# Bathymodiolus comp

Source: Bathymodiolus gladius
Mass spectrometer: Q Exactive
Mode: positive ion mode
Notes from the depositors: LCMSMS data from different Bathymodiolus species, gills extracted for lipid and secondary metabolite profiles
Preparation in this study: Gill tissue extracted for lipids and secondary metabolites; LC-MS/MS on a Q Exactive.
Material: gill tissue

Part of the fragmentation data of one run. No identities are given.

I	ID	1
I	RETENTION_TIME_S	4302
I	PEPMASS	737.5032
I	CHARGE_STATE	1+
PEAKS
- 737.5060/100.0
- 704.5543/4.5
- 595.4758/3.9
- 226.9516/6.6
- 216.9252/3.6
- 164.0087/9.6
- 158.9655/5.3
- 146.9828/2.3
- 120.9670/6.3
- 90.9773/11.5
- 86.0973/3.8
- 80.9488/5.2
- 66.9540/8.3
- 59.0502/5.4

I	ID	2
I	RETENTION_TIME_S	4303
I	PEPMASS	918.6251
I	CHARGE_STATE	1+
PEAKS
- 750.5491/10.7
- 749.5466/46.9
- 677.5466/4.0
- 226.9513/6.4
- 216.9224/5.1
- 193.0673/2.9
- 192.0631/100.0
- 158.9638/4.8
- 146.9820/9.4
- 90.9772/5.9
- 86.0970/5.2

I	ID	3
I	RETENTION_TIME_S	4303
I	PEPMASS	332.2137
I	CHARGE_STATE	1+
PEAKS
- 332.2123/100.0
- 322.9026/0.9
- 272.2216/0.8
- 271.2729/2.9
- 270.2699/24.6
- 269.2668/7.3
- 268.2638/2.6
- 248.1029/0.7
- 98.9846/3.8
- 91.0548/0.7
- 80.9484/1.3

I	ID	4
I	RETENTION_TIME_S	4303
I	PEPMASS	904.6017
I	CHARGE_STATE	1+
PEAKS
- 836.6062/5.4
- 778.5393/3.2
- 777.5396/15.3
- 654.5504/15.7
- 653.5474/78.5
- 652.5356/11.9
- 631.5651/23.0
- 226.9517/8.2
- 216.9225/4.0
- 158.9637/3.5
- 146.9818/100.0
- 95.0860/3.8
- 90.9769/7.7
- 86.0970/31.1

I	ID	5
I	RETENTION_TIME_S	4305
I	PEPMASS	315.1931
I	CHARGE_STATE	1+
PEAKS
- 269.2668/32.2
- 268.2618/4.6
- 255.2521/4.7
- 255.2150/6.5
- 255.1564/5.9
- 254.2462/52.9
- 254.2098/100.0
- 240.2325/9.8
- 163.0055/7.8
- 144.9958/4.4
- 116.9642/4.7
- 102.9487/7.5
- 90.9771/22.8
- 62.9822/4.1

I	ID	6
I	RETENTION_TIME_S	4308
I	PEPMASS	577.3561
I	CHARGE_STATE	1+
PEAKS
- 577.3536/100.0
- 545.3242/1.2
- 517.3322/1.5
- 505.3313/1.5
- 487.3208/1.4
- 429.2738/1.2
- 403.2318/1.0
- 237.0191/1.1
- 226.9519/5.2
- 216.9202/1.0
- 158.9642/11.6
- 90.9772/17.4
- 80.9480/4.7
- 71.0861/1.1

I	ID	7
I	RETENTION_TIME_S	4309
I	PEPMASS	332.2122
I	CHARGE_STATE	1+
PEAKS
- 332.2123/100.0
- 322.9028/1.3
- 271.2723/2.5
- 270.2698/24.9
- 269.2667/7.3
- 268.2635/2.8
- 240.2688/0.7
- 98.9846/4.3
- 90.9772/0.7
- 80.9484/1.2

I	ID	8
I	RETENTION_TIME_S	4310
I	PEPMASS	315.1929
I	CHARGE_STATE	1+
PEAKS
- 270.2401/5.2
- 269.2666/39.0
- 268.2612/4.7
- 255.2490/4.6
- 255.2145/8.8
- 254.2458/49.9
- 254.2095/100.0
- 240.2318/9.7
- 163.0059/8.8
- 144.9947/5.3
- 116.9640/5.1
- 102.9486/6.5
- 90.9772/17.5
- 66.9330/6.8

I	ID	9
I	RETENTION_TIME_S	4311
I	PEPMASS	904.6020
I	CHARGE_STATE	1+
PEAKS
- 836.6216/6.4
- 777.5393/15.8
- 654.5500/14.8
- 653.5474/94.1
- 652.5341/11.5
- 632.5687/4.4
- 631.5657/23.8
- 341.3063/4.1
- 226.9509/8.9
- 216.9223/6.4
- 158.9650/5.5
- 146.9817/100.0
- 90.9770/5.8
- 86.0970/32.0

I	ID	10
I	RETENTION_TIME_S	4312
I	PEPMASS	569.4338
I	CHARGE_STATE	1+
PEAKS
- 512.3854/8.8
- 489.2874/15.8
- 487.7086/9.7
- 409.1827/10.8
- 405.9130/9.8
- 383.1682/16.1
- 229.0826/8.8
- 226.9522/39.7
- 216.9248/8.7
- 158.9641/60.4
- 90.9771/100.0
- 82.9455/40.1
- 80.9485/52.8
- 59.0500/11.4

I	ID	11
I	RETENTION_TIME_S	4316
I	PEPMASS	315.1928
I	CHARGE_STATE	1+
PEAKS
- 270.2703/4.6
- 269.2666/35.4
- 268.2640/5.4
- 255.2144/6.4
- 255.1572/6.4
- 254.2482/53.1
- 254.2120/100.0
- 240.2324/9.7
- 163.0060/10.8
- 144.9949/5.5
- 116.9640/5.4
- 102.9485/7.9
- 90.9771/18.2
- 62.9825/4.3

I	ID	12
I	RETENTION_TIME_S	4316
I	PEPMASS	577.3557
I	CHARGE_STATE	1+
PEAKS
- 577.3529/100.0
- 558.5484/1.0
- 517.3322/1.2
- 505.3283/1.3
- 487.3249/1.1
- 429.2757/1.5
- 226.9503/6.6
- 216.9215/2.8
- 198.9556/1.3
- 158.9639/17.3
- 90.9770/21.1
- 82.9449/1.5
- 80.9482/5.5
- 69.0702/1.1

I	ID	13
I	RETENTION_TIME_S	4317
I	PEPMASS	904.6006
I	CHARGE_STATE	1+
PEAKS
- 836.6145/5.9
- 777.5411/16.6
- 654.5499/17.1
- 653.5469/95.4
- 652.5366/10.1
- 632.5659/3.8
- 631.5657/24.3
- 341.3059/4.3
- 226.9521/9.3
- 216.9219/6.0
- 158.9642/4.7
- 146.9818/100.0
- 90.9770/9.0
- 86.0969/34.9

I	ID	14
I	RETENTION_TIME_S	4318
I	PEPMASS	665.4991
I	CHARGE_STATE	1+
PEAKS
- 559.4902/11.5
- 558.4857/76.0
- 541.4776/8.1
- 540.4753/62.3
- 226.9506/6.6
- 216.9229/5.3
- 198.9566/4.7
- 158.9634/6.7
- 148.0134/100.0
- 130.0030/20.7
- 90.9770/12.3
- 80.9484/6.5

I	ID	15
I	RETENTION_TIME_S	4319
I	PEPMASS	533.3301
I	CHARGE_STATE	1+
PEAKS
- 533.3246/100.0
- 512.2805/0.6
- 487.3239/6.6
- 473.3030/0.9
- 371.2454/0.8
- 339.1586/0.6
- 336.8002/0.6
- 279.9231/0.5
- 90.9772/3.2
- 86.0970/4.7
- 80.9486/2.7
- 66.9140/4.2

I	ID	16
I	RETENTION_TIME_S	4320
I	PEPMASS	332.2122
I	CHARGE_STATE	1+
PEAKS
- 332.2123/100.0
- 322.9007/0.9
- 272.2225/0.7
- 271.2727/2.4
- 270.2698/24.5
- 269.2667/7.2
- 268.2634/3.1
- 240.2693/0.7
- 132.9587/0.7
- 98.9846/4.1
- 91.0548/0.6
- 80.9484/1.4

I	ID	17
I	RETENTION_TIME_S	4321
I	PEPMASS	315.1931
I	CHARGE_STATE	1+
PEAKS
- 270.2709/5.3
- 269.2668/33.7
- 255.2148/8.3
- 255.1566/6.4
- 254.2483/51.2
- 254.2120/100.0
- 240.2323/11.3
- 218.1909/4.6
- 163.0056/8.3
- 144.9957/6.1
- 116.9638/5.1
- 102.9486/6.6
- 90.9772/15.1
- 62.9825/4.6

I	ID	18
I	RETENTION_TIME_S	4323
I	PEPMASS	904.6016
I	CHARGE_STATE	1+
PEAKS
- 836.6201/5.8
- 778.5419/3.6
- 777.5416/14.9
- 654.5498/15.5
- 653.5471/80.6
- 652.5353/9.0
- 631.5649/24.1
- 226.9517/8.1
- 216.9229/5.5
- 158.9637/5.3
- 146.9818/100.0
- 90.9772/7.5
- 86.0970/33.7
- 80.9483/3.4

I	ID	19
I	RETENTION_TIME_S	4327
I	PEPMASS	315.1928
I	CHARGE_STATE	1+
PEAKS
- 270.2673/5.4
- 270.2409/5.3
- 269.2667/38.1
- 268.2619/4.4
- 255.2144/5.5
- 255.1558/4.7
- 254.2460/55.6
- 254.2097/100.0
- 240.2321/9.9
- 163.0055/9.0
- 144.9953/5.3
- 116.9634/4.7
- 102.9484/7.6
- 90.9772/16.8

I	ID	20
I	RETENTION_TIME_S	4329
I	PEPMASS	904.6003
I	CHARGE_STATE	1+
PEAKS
- 904.5871/7.1
- 836.6082/5.3
- 777.5403/13.5
- 654.5506/18.2
- 653.5474/91.9
- 652.5350/10.3
- 631.5662/24.6
- 226.9514/14.1
- 216.9223/9.5
- 158.9642/7.2
- 146.9817/100.0
- 90.9770/9.8
- 86.0969/35.3
- 66.9296/6.0

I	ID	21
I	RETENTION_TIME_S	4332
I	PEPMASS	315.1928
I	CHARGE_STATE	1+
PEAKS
- 270.2434/4.7
- 269.2667/33.5
- 268.2641/5.1
- 255.2142/8.0
- 255.1572/5.7
- 254.2482/48.3
- 254.2120/100.0
- 240.2330/7.4
- 218.1909/3.8
- 163.0060/9.7
- 144.9952/6.9
- 116.9642/5.1
- 102.9487/8.8
- 90.9771/14.1

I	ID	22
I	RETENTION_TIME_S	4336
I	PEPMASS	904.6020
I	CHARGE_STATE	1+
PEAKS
- 836.6077/6.1
- 777.5380/19.0
- 654.5518/20.3
- 653.5471/89.2
- 652.5365/12.5
- 631.5657/24.0
- 341.3051/6.2
- 226.9514/13.0
- 216.9224/10.5
- 158.9641/8.4
- 146.9817/100.0
- 90.9771/16.3
- 86.0969/32.8
- 80.9485/6.9

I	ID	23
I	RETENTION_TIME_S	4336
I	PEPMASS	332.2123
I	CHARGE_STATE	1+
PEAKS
- 332.2124/100.0
- 322.9017/1.0
- 271.2729/2.7
- 270.2699/27.9
- 269.2668/7.9
- 268.2632/2.8
- 98.9846/3.4
- 80.9485/1.5

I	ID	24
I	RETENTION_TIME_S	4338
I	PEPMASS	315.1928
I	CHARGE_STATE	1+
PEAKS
- 308.8092/4.5
- 270.2668/5.1
- 270.2426/4.7
- 269.2667/33.4
- 255.2148/7.3
- 255.1582/4.8
- 254.2484/54.7
- 254.2121/100.0
- 240.2327/9.4
- 163.0056/8.9
- 144.9951/7.5
- 102.9484/7.1
- 90.9772/14.6
- 66.9053/4.6

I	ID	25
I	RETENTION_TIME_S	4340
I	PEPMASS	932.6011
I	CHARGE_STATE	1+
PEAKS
- 932.5986/3.7
- 750.5505/26.0
- 749.5471/100.0
- 681.5731/3.4
- 680.5680/7.1
- 658.5875/2.3
- 226.9517/5.1
- 216.9238/2.0
- 206.0422/3.1
- 158.9642/2.5
- 146.9816/11.5
- 90.9771/5.0
- 86.0968/3.9
- 67.0999/2.6

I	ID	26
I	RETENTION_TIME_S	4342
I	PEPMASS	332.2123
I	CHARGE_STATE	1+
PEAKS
- 332.2123/100.0
- 322.9021/0.9
- 272.2203/0.8
- 271.2727/2.8
- 270.2698/28.3
- 269.2668/7.6
- 268.2633/3.3
- 98.9846/4.6
- 80.9484/1.2

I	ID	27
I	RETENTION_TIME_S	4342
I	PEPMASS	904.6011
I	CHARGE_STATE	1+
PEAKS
- 836.6061/2.9
- 777.5378/16.1
- 654.5511/18.5
- 653.5476/88.3
- 652.5356/9.2
- 632.5681/5.7
- 631.5651/24.5
- 226.9511/15.5
- 216.9230/12.3
- 158.9639/9.1
- 146.9817/100.0
- 90.9771/15.3
- 86.0969/34.5
- 80.9484/6.7

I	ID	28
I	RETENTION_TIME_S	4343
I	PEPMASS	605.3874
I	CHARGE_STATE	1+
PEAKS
- 605.3875/100.0
- 462.0669/0.7
- 249.1670/0.5
- 226.9509/4.8
- 216.9228/10.5
- 206.8940/1.1
- 192.9291/0.5
- 158.9641/5.1
- 90.9772/7.3
- 86.0968/0.6
- 82.9454/1.1
- 80.9485/6.5
- 62.9823/0.6
- 57.0706/0.6

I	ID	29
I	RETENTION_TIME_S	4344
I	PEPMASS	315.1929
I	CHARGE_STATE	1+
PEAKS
- 270.2710/4.7
- 270.2448/4.7
- 269.2669/37.1
- 255.2143/6.0
- 255.1560/5.4
- 254.2481/48.2
- 254.2120/100.0
- 240.2318/9.9
- 163.0060/6.6
- 144.9953/6.0
- 116.9643/6.2
- 102.9485/5.0
- 90.9772/11.1
- 62.9825/5.2

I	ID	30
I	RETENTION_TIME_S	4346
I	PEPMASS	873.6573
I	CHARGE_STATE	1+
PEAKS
- 873.6530/8.3
- 623.5012/6.5
- 567.4046/5.1
- 552.4463/17.9
- 551.4435/100.0
- 495.8935/5.6
- 314.1849/24.5
- 249.1833/5.4
- 226.9519/8.9
- 216.9230/4.3
- 158.9642/6.7
- 146.9817/11.5
- 90.9771/11.3
- 86.0969/6.3
